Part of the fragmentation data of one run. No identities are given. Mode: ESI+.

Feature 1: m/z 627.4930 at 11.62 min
M/Z: 183.1012 195.1046 283.2597 309.2802 315.1580 317.1731 318.1753 327.2269 328.2269 343.2199 345.2360 346.2404 625.5016 627.5007
RelativeIntensity: 0.05 0.07 0.06 0.03 0.04 0.27 0.05 0.13 0.04 0.06 0.62 0.12 1.00 0.48

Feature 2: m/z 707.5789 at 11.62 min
M/Z: 227.1993 309.2753 310.2813 311.2926 365.1335 366.1337 367.1471 703.5418 704.5181 704.5545 705.4995 705.5296 705.5613 707.5806
RelativeIntensity: 0.24 0.07 0.17 0.18 0.79 0.22 0.04 0.04 0.04 0.09 0.04 0.04 0.05 1.00

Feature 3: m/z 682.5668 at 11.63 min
M/Z: 153.0928 267.1678 283.2601 337.1042 338.1025 361.2368 365.1345 366.1387 367.1432 401.2291 627.4996 679.5424 680.5500 682.5667
RelativeIntensity: 0.03 0.04 0.03 0.26 0.08 0.04 0.71 0.28 0.05 0.15 0.04 0.13 0.05 1.00

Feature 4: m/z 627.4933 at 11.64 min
M/Z: 151.1096 183.1009 213.1117 283.2643 317.1714 318.1755 323.2579 327.2260 343.2221 345.2360 346.2381 625.4337 625.4990 627.4948
RelativeIntensity: 0.05 0.09 0.08 0.06 0.85 0.13 0.07 0.17 0.07 0.61 0.16 0.06 1.00 0.37

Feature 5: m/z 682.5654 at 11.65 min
M/Z: 151.1076 249.1122 337.1042 338.1093 361.2376 365.1343 366.1409 367.1382 401.2278 627.4885 664.6344 679.5469 680.5599 682.5636
RelativeIntensity: 0.04 0.04 0.30 0.07 0.07 0.90 0.32 0.07 0.20 0.05 0.04 0.15 0.11 1.00

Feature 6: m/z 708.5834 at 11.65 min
M/Z: 175.1107 227.2011 309.2736 311.2929 365.1350 366.1425 367.1416 637.4902 638.4785 705.5397 706.4303 706.5439 706.9340 708.5820
RelativeIntensity: 0.03 0.10 0.03 0.07 1.00 0.17 0.03 0.03 0.03 0.05 0.03 0.04 0.06 0.43

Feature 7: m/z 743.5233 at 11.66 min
M/Z: 117.0901 157.1213 175.1315 186.1236 215.1458 233.1744 244.1632 273.1861 309.2777 447.2915 505.3336 621.4164 679.4600 737.5009
RelativeIntensity: 0.85 0.49 1.00 0.58 0.45 0.57 0.49 0.45 0.44 0.67 0.49 0.47 0.52 0.61

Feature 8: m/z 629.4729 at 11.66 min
M/Z: 283.2626 284.2646 309.2766 317.1708 318.1730 319.1776 327.2266 345.2356 346.2113 346.2365 347.2154 626.5056 627.4930 629.4714
RelativeIntensity: 0.41 0.05 0.04 1.00 0.18 0.02 0.03 0.23 0.02 0.03 0.02 0.18 0.14 0.36

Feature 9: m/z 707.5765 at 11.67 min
M/Z: 227.1992 243.0956 309.2769 310.2848 311.2907 312.2924 365.1338 366.1355 367.1446 637.4821 704.4940 704.5524 705.5469 707.5792
RelativeIntensity: 0.03 0.04 0.05 0.05 0.12 0.06 1.00 0.20 0.05 0.07 0.04 0.14 0.13 0.87

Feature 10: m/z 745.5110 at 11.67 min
M/Z: 175.1311 215.1435 233.1752 309.2778 409.2653 447.2947 467.3053 505.3309 563.3729 621.4167 679.4606 737.5012 743.5667 745.5079
RelativeIntensity: 0.49 0.33 0.39 0.28 0.42 0.34 0.43 0.40 0.33 0.35 0.35 0.33 0.29 1.00

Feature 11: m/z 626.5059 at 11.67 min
M/Z: 149.0937 153.0896 167.1053 183.1008 195.1009 213.1115 277.1824 295.1898 317.1712 318.1718 327.2251 345.2375 558.4789 626.5041
RelativeIntensity: 0.07 0.05 0.10 0.23 0.29 0.04 0.06 0.06 1.00 0.07 0.07 0.30 0.04 0.42

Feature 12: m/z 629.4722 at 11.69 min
M/Z: 283.2611 284.2669 309.2792 317.1709 318.1743 319.1868 323.2614 327.2265 345.2025 345.2332 625.4988 626.5044 627.5037 629.4723
RelativeIntensity: 0.68 0.05 0.09 1.00 0.17 0.04 0.03 0.04 0.06 0.11 0.03 0.23 0.14 0.38

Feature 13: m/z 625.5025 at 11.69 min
M/Z: 149.1332 153.0901 165.0899 183.1023 184.1084 195.0994 213.1118 228.1998 277.1782 295.1908 317.1707 345.2347 623.5172 625.4989
RelativeIntensity: 0.04 0.06 0.06 0.17 0.04 0.14 0.08 0.04 0.09 0.08 0.28 0.08 0.06 1.00

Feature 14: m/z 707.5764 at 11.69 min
M/Z: 269.2399 309.2794 310.2813 311.2937 365.1340 366.1376 367.1420 637.4788 638.4849 639.4898 703.5485 704.5500 705.5375 707.5795
RelativeIntensity: 0.03 0.07 0.06 0.12 0.85 0.24 0.04 0.12 0.13 0.03 0.05 0.09 0.11 1.00

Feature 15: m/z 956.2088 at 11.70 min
M/Z: 117.0935 175.1337 215.1465 233.1733 244.1642 270.7069 328.7459 465.3401 505.3355 621.4170 677.4449 732.5382 953.6654 956.2073
RelativeIntensity: 1.00 0.87 0.91 0.72 0.50 0.80 0.53 0.51 0.44 0.88 0.61 0.54 0.68 0.56

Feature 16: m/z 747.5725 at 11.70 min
M/Z: 133.0880 149.0947 249.1092 309.2778 310.2841 496.8282 713.4886 738.4955 744.5978 744.8460 745.1732 745.5116 745.8432 747.5713
RelativeIntensity: 0.08 0.06 0.06 0.37 0.10 0.07 0.08 0.09 0.08 0.66 1.00 0.94 0.50 0.52

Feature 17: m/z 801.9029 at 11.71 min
M/Z: 99.0792 117.0930 157.1230 175.1326 233.1768 291.2141 349.2592 467.3084 563.3812 621.4158 737.4946 795.5482 799.5225 799.5872
RelativeIntensity: 0.32 0.46 0.34 1.00 0.49 0.30 0.27 0.30 0.31 0.41 0.38 0.28 0.47 0.64

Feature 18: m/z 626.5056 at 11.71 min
M/Z: 151.1112 183.1006 195.0998 213.1093 277.1781 295.1949 317.1728 318.1730 343.2304 345.2074 345.2473 623.5143 624.5524 626.5012
RelativeIntensity: 0.08 0.15 0.24 0.11 0.14 0.08 1.00 0.09 0.10 0.13 0.14 0.13 0.09 0.80

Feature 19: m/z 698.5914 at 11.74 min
M/Z: 135.1154 149.1306 177.1105 305.2448 306.2480 309.2777 387.2419 401.2208 413.2608 627.4812 628.5041 695.5522 696.5647 698.5848
RelativeIntensity: 0.11 0.11 0.07 0.79 0.21 1.00 0.09 0.08 0.08 0.12 0.09 0.10 0.08 0.11

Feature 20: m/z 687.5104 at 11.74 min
M/Z: 121.0681 259.1270 283.2675 305.2423 379.2579 401.2291 402.2305 403.2383 404.2460 683.5646 684.5641 685.0830 685.4973 687.5173
RelativeIntensity: 0.02 0.02 0.02 0.03 0.02 1.00 0.20 0.14 0.02 0.02 0.04 0.02 0.55 0.21

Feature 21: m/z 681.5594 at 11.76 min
M/Z: 151.1137 153.0919 255.2307 279.1578 337.1033 338.1061 361.2362 362.2369 365.1342 366.1380 367.1384 401.2296 679.5464 681.5637
RelativeIntensity: 0.07 0.06 0.09 0.08 0.46 0.13 0.14 0.06 1.00 0.26 0.07 0.19 0.14 0.75

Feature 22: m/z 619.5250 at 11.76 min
M/Z: 133.0873 135.1174 227.1672 227.2008 228.1977 269.2505 283.2621 309.2714 310.2769 312.2913 320.1807 413.3609 617.4615 619.5266
RelativeIntensity: 0.04 0.07 0.04 0.55 0.04 0.06 0.07 0.07 0.04 0.04 0.04 0.05 0.13 1.00

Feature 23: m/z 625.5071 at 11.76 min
M/Z: 123.1165 149.0986 151.1099 167.1037 183.1006 195.1002 235.1708 295.1828 309.2765 317.1707 345.2309 622.5458 623.4608 623.5231
RelativeIntensity: 0.19 0.28 0.16 0.15 0.31 0.34 0.24 0.15 0.15 1.00 0.20 0.30 0.28 0.26

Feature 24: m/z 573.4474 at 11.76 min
M/Z: 135.1169 176.0424 227.2003 233.0735 233.1152 234.1167 255.2294 261.1100 261.1443 283.2600 291.1933 337.1035 365.1373 573.4437
RelativeIntensity: 0.06 0.04 1.00 0.04 0.62 0.09 0.04 0.04 0.09 0.10 0.27 0.12 0.07 0.20

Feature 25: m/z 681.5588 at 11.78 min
M/Z: 151.1098 223.1306 227.2010 251.1689 279.1589 337.1036 338.1064 361.2385 365.1325 366.1375 367.1392 401.2301 679.5458 681.5612
RelativeIntensity: 0.05 0.09 0.05 0.05 0.06 0.55 0.12 0.08 1.00 0.29 0.04 0.22 0.19 0.76

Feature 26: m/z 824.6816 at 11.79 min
M/Z: 133.0839 179.1072 255.2290 256.2339 283.2568 297.2763 338.1219 388.3422 677.4616 821.5628 821.6479 822.6100 822.7030 824.6765
RelativeIntensity: 0.20 0.10 1.00 0.49 0.18 0.21 0.09 0.11 0.09 0.14 0.22 0.18 0.09 0.45

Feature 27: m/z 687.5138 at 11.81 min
M/Z: 123.1184 235.1293 283.2619 298.2844 309.2747 375.2546 401.2267 402.2344 403.2424 404.2547 684.5419 684.5939 685.4216 685.5012
RelativeIntensity: 0.12 0.14 0.19 0.10 0.16 0.11 1.00 0.33 0.61 0.17 0.24 0.10 0.10 0.62

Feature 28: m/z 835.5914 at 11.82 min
M/Z: 115.0743 271.0767 272.0827 494.4385 509.3287 547.4061 548.4093 549.4287 587.5063 588.5032 832.6792 833.6133 833.7039 835.5904
RelativeIntensity: 0.06 0.80 0.12 0.05 0.05 0.05 0.07 0.11 0.22 0.16 0.07 0.14 0.09 1.00

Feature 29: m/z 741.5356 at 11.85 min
M/Z: 117.0919 175.1344 197.1163 233.1738 273.1898 291.2174 305.2484 389.2494 447.3013 505.3390 679.4490 737.4949 739.5402 739.5873
RelativeIntensity: 0.63 0.66 0.33 0.87 0.43 0.43 1.00 0.38 0.40 0.37 0.33 0.40 0.32 0.81

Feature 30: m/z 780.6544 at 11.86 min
M/Z: 133.0868 167.1058 170.0913 223.1416 239.1250 255.2309 255.2952 256.2344 283.2660 298.2808 409.2604 444.2829 777.6021 778.5834
RelativeIntensity: 0.12 0.09 0.07 0.06 0.06 1.00 0.08 0.19 0.19 0.10 0.06 0.09 0.13 0.14

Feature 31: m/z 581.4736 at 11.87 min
M/Z: 135.1135 139.1102 165.1247 169.1081 229.2060 235.2300 247.2364 263.2310 265.2472 303.2259 337.1106 578.5638 579.4880 581.4739
RelativeIntensity: 0.06 0.06 0.03 0.03 0.03 0.03 0.05 0.04 0.07 0.05 0.04 0.03 0.05 1.00

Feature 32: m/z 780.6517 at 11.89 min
M/Z: 149.1005 255.2306 256.2333 265.2513 283.2606 297.2806 339.2859 387.3065 465.2878 777.5630 777.6205 778.5057 778.5618 780.6436
RelativeIntensity: 0.07 1.00 0.19 0.07 0.30 0.09 0.07 0.16 0.06 0.14 0.19 0.09 0.09 0.18

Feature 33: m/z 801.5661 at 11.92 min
M/Z: 115.0761 117.0935 157.1199 175.1327 233.1722 244.1655 273.1946 447.2833 505.3434 621.4147 679.4662 737.4954 795.5584 799.6038
RelativeIntensity: 0.46 0.67 0.59 0.78 1.00 0.51 0.38 0.56 0.40 0.46 0.47 0.57 0.38 0.53

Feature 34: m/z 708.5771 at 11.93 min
M/Z: 175.1091 183.1155 188.1071 365.1340 366.1378 367.1332 393.2164 396.3748 427.2475 704.5469 705.4214 705.5504 706.4395 708.5790
RelativeIntensity: 0.04 0.03 0.03 1.00 0.27 0.05 0.04 0.03 0.06 0.04 0.03 0.12 0.03 0.31

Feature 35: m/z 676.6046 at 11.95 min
M/Z: 151.1137 283.2619 284.2651 285.2706 307.2612 309.2814 323.1977 337.1029 338.1052 365.1343 366.1359 605.4528 673.4916 674.5049
RelativeIntensity: 0.04 0.37 0.08 0.03 0.03 0.03 0.03 0.39 0.06 1.00 0.14 0.04 0.05 0.05

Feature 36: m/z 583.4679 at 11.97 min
M/Z: 95.0821 99.0817 106.0753 135.0875 167.1796 283.2595 301.1789 301.2137 305.2442 354.2761 581.4187 581.4755 581.6268 583.4688
RelativeIntensity: 0.02 0.02 0.02 0.03 0.03 0.06 0.03 0.15 0.03 0.02 0.03 0.47 0.03 1.00

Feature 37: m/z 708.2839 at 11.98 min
M/Z: 151.1105 181.1674 311.2929 365.1353 366.1422 367.1432 377.2252 389.2595 397.2893 505.3291 704.5516 704.5898 705.5403 706.5386
RelativeIntensity: 0.03 0.03 0.05 1.00 0.12 0.04 0.04 0.02 0.03 0.02 0.05 0.04 0.04 0.03

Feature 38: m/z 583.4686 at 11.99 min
M/Z: 81.0699 109.1000 137.1335 161.1339 282.3142 283.2605 301.1828 301.2146 302.2133 305.2417 337.1024 580.5024 581.4741 583.4688
RelativeIntensity: 0.02 0.04 0.03 0.02 0.05 0.02 0.04 0.17 0.03 0.04 0.03 0.03 0.41 1.00

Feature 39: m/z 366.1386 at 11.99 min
M/Z: 147.1145 161.1279 167.0639 215.1799 307.1847 308.1618 326.3689
RelativeIntensity: 1.00 0.67 0.72 0.69 0.95 0.70 0.94

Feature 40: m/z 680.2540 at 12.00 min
M/Z: 227.2024 243.1014 255.2250 283.2616 284.2679 337.1032 338.1081 339.1064 359.2208 365.1348 366.1357 367.1401 423.3586 678.5714
RelativeIntensity: 0.02 0.02 0.02 0.12 0.03 0.37 0.07 0.03 0.02 1.00 0.19 0.04 0.02 0.03

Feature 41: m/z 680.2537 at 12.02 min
M/Z: 133.0862 151.1147 177.1079 283.2633 284.2621 309.2763 337.1030 338.1075 365.1351 366.1390 367.1385 399.2047 677.5441 678.5330
RelativeIntensity: 0.02 0.02 0.02 0.07 0.02 0.02 0.45 0.12 1.00 0.25 0.04 0.02 0.03 0.02

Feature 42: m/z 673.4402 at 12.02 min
M/Z: 283.2632 311.2917 323.1913 327.2271 328.2309 361.1945 389.2310 505.4279 603.5059 605.4484 606.4524 607.4517 670.5186 671.5294
RelativeIntensity: 0.87 0.11 0.53 0.49 0.11 0.13 0.18 0.10 0.10 1.00 0.64 0.14 0.14 0.16

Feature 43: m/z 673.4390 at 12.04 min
M/Z: 283.2643 307.2603 323.1947 327.2259 335.1824 346.2325 361.1961 365.1296 387.2581 605.4476 606.4462 607.4559 670.5133 671.5239
RelativeIntensity: 0.41 0.10 0.35 0.37 0.08 0.09 0.08 0.09 0.09 1.00 0.38 0.08 0.08 0.20

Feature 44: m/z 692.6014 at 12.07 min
M/Z: 125.1366 177.1132 239.1488 255.2311 256.2359 283.2688 284.2696 297.2808 309.2794 377.2270 689.5043 690.5089 690.5901 692.5927
RelativeIntensity: 0.06 0.07 0.10 1.00 0.20 0.11 0.07 0.06 0.16 0.07 0.11 0.08 0.08 0.09

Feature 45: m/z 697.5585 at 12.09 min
M/Z: 95.0876 141.1035 256.2383 277.1900 305.2456 306.2509 307.2422 309.2788 311.2932 389.2469 401.2394 413.2722 695.5731 697.5541
RelativeIntensity: 0.04 0.04 0.08 0.04 0.42 0.10 0.05 0.07 0.07 0.05 0.05 0.05 0.24 1.00

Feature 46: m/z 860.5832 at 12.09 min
M/Z: 186.1224 233.1712 307.2626 554.8666 583.3862 792.5928 792.7394 793.5961 794.6075 853.5630 857.5898 857.6437 858.6422 858.6815
RelativeIntensity: 0.14 0.13 0.11 0.11 0.13 1.00 0.10 0.51 0.20 0.10 0.13 0.15 0.17 0.15

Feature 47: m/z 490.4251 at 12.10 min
M/Z: 98.1129 109.0901 111.1154 147.0777 149.1413 153.0910 165.0899 183.1132 207.0996 208.1048 227.1965 431.3942 487.3626 490.4282
RelativeIntensity: 0.05 0.04 0.04 0.11 0.04 0.04 0.33 0.05 1.00 0.14 0.10 0.05 0.06 0.04

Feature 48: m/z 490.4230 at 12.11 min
M/Z: 109.0986 111.1185 126.0895 147.0810 149.0985 153.0862 165.0895 166.0933 189.1272 207.1008 207.1523 208.1068 227.1992 228.2048
RelativeIntensity: 0.04 0.03 0.03 0.12 0.09 0.03 0.55 0.04 0.03 1.00 0.03 0.20 0.19 0.04

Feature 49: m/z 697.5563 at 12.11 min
M/Z: 177.1646 188.1064 209.1220 221.1498 255.2279 256.2394 284.2602 305.2473 306.2469 335.1928 694.5789 694.6203 695.5834 697.5568
RelativeIntensity: 0.04 0.05 0.05 0.04 0.07 0.05 0.04 0.24 0.07 0.04 0.08 0.07 0.23 1.00

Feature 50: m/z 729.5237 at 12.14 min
M/Z: 261.1089 337.1149 417.2351 419.2385 429.2530 661.5374 662.5378 663.4918 663.5403 725.6257 726.5353 726.5942 727.5165 727.5665
RelativeIntensity: 0.06 0.06 0.06 0.08 0.06 1.00 0.35 0.05 0.14 0.05 0.11 0.05 0.12 0.27

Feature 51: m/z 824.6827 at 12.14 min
M/Z: 97.1060 183.2108 241.2159 255.2325 256.2372 283.2628 313.2007 427.2795 764.1963 803.2424 821.5829 821.6623 822.6378 822.6989
RelativeIntensity: 0.07 0.08 0.19 1.00 0.13 0.08 0.07 0.08 0.08 0.13 0.10 0.12 0.10 0.11

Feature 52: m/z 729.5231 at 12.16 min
M/Z: 117.0909 150.1379 259.0949 283.1683 323.2491 417.2164 417.2472 661.5361 662.5413 663.5405 725.5845 726.5402 726.6019 727.5729
RelativeIntensity: 0.06 0.06 0.06 0.07 0.08 0.09 0.07 1.00 0.43 0.21 0.06 0.07 0.07 0.28

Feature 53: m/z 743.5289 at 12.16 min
M/Z: 115.0775 117.0907 233.1735 234.1757 291.2295 307.2574 380.2472 411.3633 505.3372 605.4524 621.4143 740.5957 741.5824 743.5295
RelativeIntensity: 0.11 0.12 0.11 0.09 0.10 0.10 0.10 0.12 0.08 0.12 0.13 0.11 1.00 0.16

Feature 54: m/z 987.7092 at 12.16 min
M/Z: 115.0730 117.0905 157.1221 159.1387 175.1303 233.1700 244.1647 291.2085 465.3359 563.3665 984.7343 985.1252 985.7446 987.7144
RelativeIntensity: 0.40 0.35 0.32 0.34 0.46 0.23 0.23 0.23 0.19 0.27 0.35 0.29 0.60 1.00

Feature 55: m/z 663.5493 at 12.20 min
M/Z: 115.0767 239.1217 310.2820 311.2922 312.2938 380.2455 409.2617 447.2970 505.3384 563.3750 621.4180 660.5152 661.5406 663.5498
RelativeIntensity: 0.04 0.04 0.04 0.12 0.04 0.05 0.06 0.08 0.05 0.06 0.05 0.06 0.48 1.00

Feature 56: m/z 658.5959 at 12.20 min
M/Z: 135.1166 247.2399 283.2605 305.2441 309.2776 310.2778 311.2863 323.2525 339.2865 340.2890 373.2316 603.5387 604.5342 655.5359
RelativeIntensity: 0.07 0.04 0.05 0.05 1.00 0.18 0.09 0.11 0.62 0.10 0.04 0.09 0.06 0.08

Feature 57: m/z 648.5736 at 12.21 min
M/Z: 87.0474 181.1116 211.1983 215.1797 255.2302 256.2319 283.2579 309.2789 337.1034 338.1027 367.2683 645.4954 645.5450 646.4950
RelativeIntensity: 0.02 0.01 0.02 0.02 0.20 0.04 0.03 0.03 1.00 0.09 0.01 0.02 0.01 0.01

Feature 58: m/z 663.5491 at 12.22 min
M/Z: 175.1315 233.1717 309.2721 311.2961 389.2501 447.2932 467.3067 467.8096 505.3347 563.3774 621.4105 660.5155 661.5400 663.5512
RelativeIntensity: 0.06 0.04 0.07 0.07 0.05 0.09 0.06 0.04 0.08 0.09 0.08 0.04 0.30 1.00

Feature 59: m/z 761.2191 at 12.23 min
M/Z: 117.0902 157.1240 175.1326 233.1724 291.2166 349.2597 360.2420 395.3610 438.2829 447.2870 505.3331 621.4099 737.4935 759.5688
RelativeIntensity: 0.40 0.38 0.92 1.00 0.52 0.41 0.27 0.28 0.30 0.41 0.33 0.33 0.35 0.53

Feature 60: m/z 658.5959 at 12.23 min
M/Z: 97.1023 265.2493 266.2541 303.1958 306.2516 309.2790 310.2805 311.2986 339.2871 340.2883 603.5308 655.5434 656.4794 656.5519
RelativeIntensity: 0.04 0.06 0.04 0.04 0.05 1.00 0.22 0.23 0.33 0.14 0.08 0.08 0.05 0.04

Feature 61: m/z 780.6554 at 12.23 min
M/Z: 117.0891 149.0578 177.1103 226.1889 255.2307 256.2344 283.2584 284.2692 299.2563 499.3063 525.8438 777.6119 778.6176 780.6533
RelativeIntensity: 0.06 0.04 0.08 0.04 1.00 0.40 0.13 0.05 0.06 0.05 0.04 0.08 0.06 0.20

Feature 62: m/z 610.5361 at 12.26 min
M/Z: 133.1050 149.0453 221.0831 239.0934 283.2654 285.0071 299.0599 301.0591 305.2463 306.2498 309.2779 355.0653 356.0679 608.5053
RelativeIntensity: 0.16 0.27 0.17 0.39 0.41 0.27 0.69 0.19 0.68 0.19 1.00 0.67 0.36 0.18

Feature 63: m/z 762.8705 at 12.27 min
M/Z: 115.0766 117.0908 157.1208 175.1319 233.1750 291.2153 309.2759 409.2578 438.2849 447.2896 505.3301 621.4161 679.4622 737.4940
RelativeIntensity: 0.42 1.00 0.39 0.53 0.57 0.24 0.26 0.26 0.31 0.52 0.24 0.28 0.38 0.22

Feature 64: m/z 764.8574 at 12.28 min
M/Z: 117.0901 175.1306 186.1210 233.1757 244.1623 273.1852 409.2640 445.2887 496.3347 505.3331 621.4196 737.4915 761.5663 764.8618
RelativeIntensity: 0.54 0.67 0.60 0.82 0.65 0.58 0.73 0.59 0.56 1.00 0.57 0.65 0.56 0.81

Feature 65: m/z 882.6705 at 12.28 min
M/Z: 107.0928 116.0878 134.1061 283.2612 307.2577 311.2921 312.2946 443.3349 879.5881 879.6669 879.7381 880.6711 880.7498 882.6611
RelativeIntensity: 0.11 0.10 0.10 0.47 0.13 0.24 0.12 0.10 0.10 0.23 0.15 0.17 0.16 1.00

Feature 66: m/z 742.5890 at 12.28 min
M/Z: 111.1185 133.0829 175.1292 307.2616 350.2035 397.3837 403.2400 439.2833 505.3321 739.5355 739.5936 740.5136 740.6014 742.5867
RelativeIntensity: 0.09 0.07 0.09 0.45 0.07 0.10 0.09 0.08 0.07 0.08 0.25 0.14 0.23 1.00

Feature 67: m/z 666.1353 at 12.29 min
M/Z: 117.0889 175.1320 186.1242 233.1713 365.1320 389.2449 447.2941 448.2873 505.3299 563.3772 621.4151 662.5416 663.5508 664.5524
RelativeIntensity: 0.14 0.16 0.18 0.16 0.09 0.20 0.15 0.10 0.13 0.12 0.12 0.09 1.00 0.45

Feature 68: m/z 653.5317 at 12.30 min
M/Z: 123.1170 256.2352 257.2436 305.2496 311.1964 337.1036 337.1634 338.1081 339.1111 339.2900 343.2231 369.2351 651.5460 653.5333
RelativeIntensity: 0.01 0.02 0.01 0.04 0.01 1.00 0.01 0.21 0.02 0.04 0.01 0.02 0.04 0.25

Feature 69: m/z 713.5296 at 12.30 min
M/Z: 133.0995 284.7028 303.1378 309.2785 401.2272 403.2486 427.2364 429.2631 643.4391 645.5309 710.5320 711.5125 711.5723 713.5338
RelativeIntensity: 0.10 0.10 0.09 0.25 0.98 0.12 0.14 0.10 0.09 0.09 0.09 0.29 0.15 1.00

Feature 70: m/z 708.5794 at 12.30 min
M/Z: 139.0768 141.0889 153.0940 297.1684 361.2377 362.2399 365.1337 366.1385 399.2151 639.4816 705.5064 705.5436 705.5811 708.5858
RelativeIntensity: 0.05 0.04 0.04 0.08 0.20 0.09 1.00 0.32 0.05 0.13 0.05 0.04 0.05 0.09

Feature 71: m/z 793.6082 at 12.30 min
M/Z: 117.0914 151.1105 161.0978 233.1763 307.2611 308.2706 309.2660 409.7664 467.3045 481.3662 505.3323 505.3711 791.5886 793.6165
RelativeIntensity: 0.15 0.09 0.13 0.18 0.12 0.10 0.12 0.15 0.12 0.10 0.11 0.09 0.12 1.00

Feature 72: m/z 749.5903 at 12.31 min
M/Z: 101.0968 117.0927 255.2290 281.2452 283.2616 295.2588 307.2619 308.2720 445.2337 745.5273 747.5366 747.5949 747.6360 749.5849
RelativeIntensity: 0.09 0.14 0.09 0.13 0.09 0.12 0.10 0.13 0.08 0.08 0.13 0.12 0.10 1.00

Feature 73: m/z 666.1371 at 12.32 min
M/Z: 117.0922 175.1291 186.1231 233.1747 389.2475 438.7823 447.2953 505.3340 506.3311 563.3723 621.4144 662.5352 663.5518 664.5513
RelativeIntensity: 0.10 0.16 0.13 0.16 0.12 0.11 0.26 0.16 0.11 0.18 0.30 0.10 1.00 0.33

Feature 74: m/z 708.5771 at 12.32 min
M/Z: 153.0905 159.1187 217.1622 267.1565 325.2177 361.2358 365.1348 365.1925 366.1380 367.1375 639.4938 640.4872 706.5767 708.5749
RelativeIntensity: 0.03 0.03 0.03 0.06 0.03 0.09 1.00 0.03 0.13 0.03 0.08 0.04 0.03 0.04

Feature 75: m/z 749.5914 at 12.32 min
M/Z: 102.0624 148.1194 187.1506 191.1835 261.1799 267.1575 308.2632 309.2623 439.3132 449.3162 746.5686 747.5198 747.5804 749.5959
RelativeIntensity: 0.09 0.09 0.08 0.08 0.08 0.12 0.09 0.08 0.09 0.08 0.08 0.08 0.15 1.00

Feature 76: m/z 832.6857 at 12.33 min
M/Z: 99.0777 135.1177 175.1307 226.9562 307.2619 308.2642 365.1361 547.4127 549.4263 631.4604 829.6448 830.6268 830.6517 832.6753
RelativeIntensity: 0.11 0.12 0.11 0.12 1.00 0.24 0.14 0.24 0.18 0.14 0.31 0.17 0.18 0.39

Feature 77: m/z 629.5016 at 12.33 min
M/Z: 193.0897 233.0782 265.2453 283.2604 313.2751 319.2266 327.2264 345.2408 349.2155 411.3659 412.3607 627.4530 627.5024 629.5016
RelativeIntensity: 0.12 0.17 0.12 1.00 0.18 0.12 0.16 0.22 0.15 0.12 0.14 0.23 0.21 0.48

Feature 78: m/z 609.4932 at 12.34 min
M/Z: 137.0974 161.1334 162.1300 222.0939 227.1643 261.2193 283.2585 291.2222 305.2439 309.2794 329.2398 337.1135 355.0716 607.4663
RelativeIntensity: 0.30 0.28 0.28 0.35 0.30 0.48 0.82 0.26 0.62 0.43 0.45 0.47 0.84 1.00

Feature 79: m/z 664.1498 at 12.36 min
M/Z: 117.0898 157.1209 175.1320 186.1234 283.2678 311.2903 365.1320 389.2510 447.2920 505.3295 563.3710 660.5235 661.5342 662.5378
RelativeIntensity: 0.44 0.19 0.31 0.20 0.20 0.50 0.27 0.31 0.40 0.39 0.60 0.20 1.00 0.29

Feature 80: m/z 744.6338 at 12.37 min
M/Z: 283.1703 283.2631 299.1953 307.2606 308.2636 403.2379 411.3569 438.2725 445.2918 461.2873 524.8723 741.5927 742.5865 744.6334
RelativeIntensity: 0.08 0.09 0.09 1.00 0.08 0.07 0.07 0.07 0.08 0.07 0.07 0.60 0.51 0.09

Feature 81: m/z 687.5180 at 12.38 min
M/Z: 241.2199 255.2284 283.2581 307.2590 375.2543 397.3841 401.2241 403.2502 445.2272 684.5201 684.5750 685.5026 685.5371 687.5146
RelativeIntensity: 0.13 0.20 0.17 0.30 0.25 0.15 0.16 0.46 0.14 0.17 0.15 0.25 0.26 1.00

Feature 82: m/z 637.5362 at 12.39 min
M/Z: 191.1503 227.1961 237.2181 255.2304 256.2296 283.2595 284.2648 325.1940 326.2016 353.2434 357.1906 463.3596 635.5212 637.5341
RelativeIntensity: 0.05 0.08 0.05 0.25 0.07 0.19 0.06 0.08 0.06 0.05 0.05 0.05 0.24 1.00

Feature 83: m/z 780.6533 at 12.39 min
M/Z: 113.1375 241.2166 255.2312 255.2862 256.2317 283.2617 297.2772 297.3181 337.1042 613.4725 764.1924 777.5972 778.6086 780.6614
RelativeIntensity: 0.05 0.11 1.00 0.05 0.24 0.26 0.05 0.05 0.07 0.05 0.04 0.09 0.09 0.14

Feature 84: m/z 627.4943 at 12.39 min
M/Z: 226.9561 307.2656 309.2769 319.1904 337.0972 343.1838 343.2232 411.3594 412.3663 560.4973 561.4458 625.4638 625.5099 627.4965
RelativeIntensity: 0.07 0.07 0.14 0.07 0.09 0.07 0.10 1.00 0.22 0.08 0.06 0.09 0.20 0.18

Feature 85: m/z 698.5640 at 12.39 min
M/Z: 289.1696 307.2637 308.2618 309.2711 311.2958 560.4921 561.4507 627.4281 629.4326 631.4650 680.6000 695.5718 696.5520 698.5672
RelativeIntensity: 0.07 0.40 0.13 0.08 0.08 0.08 0.07 0.09 0.08 0.11 0.07 0.26 0.21 1.00

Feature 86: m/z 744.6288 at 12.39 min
M/Z: 85.1055 95.0872 115.0705 133.0907 195.1289 307.2624 308.2633 323.1957 409.2668 557.4163 741.5817 742.5323 742.5890 744.6235
RelativeIntensity: 0.06 0.07 0.06 0.10 0.06 1.00 0.17 0.07 0.07 0.06 0.57 0.12 0.32 0.15

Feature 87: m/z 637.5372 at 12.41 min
M/Z: 213.1598 227.2008 255.2222 267.1216 283.2602 284.2678 311.2979 325.2000 326.1992 337.1014 351.2301 634.5442 635.5169 637.5352
RelativeIntensity: 0.07 0.14 0.09 0.06 0.22 0.07 0.08 0.14 0.07 0.21 0.07 0.07 0.33 1.00

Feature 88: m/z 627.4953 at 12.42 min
M/Z: 279.2359 319.1859 319.2283 327.2256 337.1047 343.1928 343.2219 347.2543 411.3610 412.3596 412.7500 560.4911 561.4472 625.5251
RelativeIntensity: 0.07 0.09 0.14 0.08 0.08 0.08 0.14 0.09 1.00 0.28 0.07 0.30 0.09 0.08

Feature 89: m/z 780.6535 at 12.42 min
M/Z: 141.0890 151.0767 159.1154 163.1090 184.0798 204.1828 241.2135 255.2306 256.2302 283.2610 776.5866 777.5678 777.6079 780.6476
RelativeIntensity: 0.09 0.10 0.09 0.08 0.11 0.09 0.12 1.00 0.21 0.30 0.14 0.11 0.21 0.44

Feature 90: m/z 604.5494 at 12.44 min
M/Z: 87.0405 135.1220 144.0818 165.0878 255.2301 256.2335 261.1087 261.1473 295.2218 299.2545 323.2027 325.2129 365.1339 366.1389
RelativeIntensity: 0.05 0.04 0.05 0.07 1.00 0.26 0.06 0.04 0.06 0.05 0.09 0.04 0.15 0.10

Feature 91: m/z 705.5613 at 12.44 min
M/Z: 133.0825 226.9501 281.2447 283.2620 309.2796 310.2795 311.2955 361.2615 365.1342 366.1385 639.4920 640.4945 703.5479 705.5603
RelativeIntensity: 0.04 0.06 0.04 0.05 0.05 0.03 0.07 0.03 1.00 0.23 0.17 0.04 0.09 0.30

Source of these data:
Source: Homo sapiens
MS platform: maXis
Study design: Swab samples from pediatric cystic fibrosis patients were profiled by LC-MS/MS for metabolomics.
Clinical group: pediatric cystic fibrosis
Method: maXis LC-MS/MS
Project: Pediatric CF samples
Tags: Cystic fibrosis, pediatric
